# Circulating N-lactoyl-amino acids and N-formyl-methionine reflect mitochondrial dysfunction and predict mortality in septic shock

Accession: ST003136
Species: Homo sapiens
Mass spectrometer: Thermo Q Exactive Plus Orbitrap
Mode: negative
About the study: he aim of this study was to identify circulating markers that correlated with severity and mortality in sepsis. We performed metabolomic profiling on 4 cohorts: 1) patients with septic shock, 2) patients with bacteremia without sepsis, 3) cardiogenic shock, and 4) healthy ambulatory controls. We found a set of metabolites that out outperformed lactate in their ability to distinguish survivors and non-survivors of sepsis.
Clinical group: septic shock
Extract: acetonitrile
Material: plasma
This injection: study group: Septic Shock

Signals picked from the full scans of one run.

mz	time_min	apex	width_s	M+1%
424.917	5.54	1.9e5	7	-
219.038	5.54	1.8e5	8	-
437.938	5.54	1.6e5	6	-
582.914	5.54	1.6e5	5	-
720.846	5.54	1.4e5	5	-
675.902	5.54	1.4e5	6	-
375.009	5.54	1.3e5	9	-
219.051	5.54	1.3e5	8	-
172.002	5.54	1.3e5	12	-
205.090	5.54	1.3e5	6	-
119.045	5.54	1.2e5	7	-
187.997	5.54	1.1e5	7	-
519.145	5.54	1.0e5	5	-
265.044	5.54	1.0e5	7	-
313.936	5.54	9.1e4	10	-
463.113	5.54	7.3e4	6	-
288.984	5.54	6.3e4	5	-
423.994	5.56	9.8e5	6	-
257.066	5.56	8.8e5	6	-
326.016	5.56	8.4e5	6	-
168.018	5.56	5.1e5	7	-
91.054	5.56	4.9e5	7	-
266.055	5.56	4.1e5	8	-
156.980	5.56	3.6e5	13	-
263.095	5.56	3.2e5	6	-
363.973	5.56	2.7e5	6	-
365.135	5.56	2.6e5	7	-
456.030	5.56	2.5e5	5	-
358.053	5.56	2.0e5	5	-
425.991	5.56	2.0e5	6	-
427.012	5.56	1.5e5	6	-
329.035	5.56	1.5e5	5	-
461.950	5.56	1.4e5	5	-
620.871	5.56	1.4e5	6	-
229.037	5.56	9.3e4	5	-
364.032	5.56	8.4e4	5	-
314.931	5.56	6.7e4	10	-
141.955	5.56	6.3e4	15	-
133.081	5.58	1.0e6	6	-
168.078	5.58	8.7e5	10	8
